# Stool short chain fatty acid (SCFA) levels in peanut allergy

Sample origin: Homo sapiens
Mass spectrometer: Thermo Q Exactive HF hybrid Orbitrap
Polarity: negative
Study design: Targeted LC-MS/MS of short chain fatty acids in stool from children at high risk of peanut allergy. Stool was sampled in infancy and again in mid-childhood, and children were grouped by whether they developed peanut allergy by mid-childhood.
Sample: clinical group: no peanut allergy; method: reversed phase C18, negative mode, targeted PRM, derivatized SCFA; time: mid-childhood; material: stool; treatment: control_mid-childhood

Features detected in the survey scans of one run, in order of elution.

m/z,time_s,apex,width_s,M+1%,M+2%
170.8325,358,1.1e4,11,-,-
160.8412,358,1.0e4,65,-,-
351.9012,358,7.9e3,55,-,-
164.8947,358,6.0e3,32,-,-
417.9254,358,6.0e3,28,-,-
160.9137,358,9.0e3,2,-,-
157.8715,358,6.4e3,3,-,-
196.8846,358,5.6e3,16,-,-
296.9481,358,5.4e3,3,-,-
257.8192,359,1.1e4,60,-,-
267.8481,359,1.1e4,64,-,-
396.8822,359,7.9e3,59,-,-
266.9102,359,7.4e3,8,-,-
191.9309,359,6.8e3,2,-,-
196.8941,359,6.6e3,28,-,-
189.8701,359,6.8e3,15,-,-
416.2420,359,6.3e3,2,-,-
168.8355,359,5.8e3,6,-,-
377.0661,359,2.5e4,3,-,-
404.0851,359,2.2e4,3,-,-
327.0504,359,1.6e4,3,-,-
154.9896,359,1.3e4,65,-,-
405.0668,359,9.7e3,3,-,-
379.0631,359,7.5e3,3,-,-
189.1318,359,7.1e3,2,-,-
455.0827,359,6.4e3,3,-,-
200.9971,359,1.7e4,3,-,-
180.9295,359,9.5e3,6,-,-
261.8925,359,7.9e3,62,-,-
267.8870,359,7.3e3,61,-,-
244.8975,359,6.4e3,41,-,-
329.0474,359,6.1e3,1,-,-
259.1188,359,5.7e3,2,-,-
477.0645,359,5.5e3,2,-,-
237.9559,359,5.4e3,2,-,-
409.0769,360,2.5e4,3,-,-
220.9126,360,1.4e4,65,-,-
168.9481,360,8.1e3,9,-,-
286.9123,360,5.5e3,1,-,-
315.8640,360,9.0e3,55,-,-
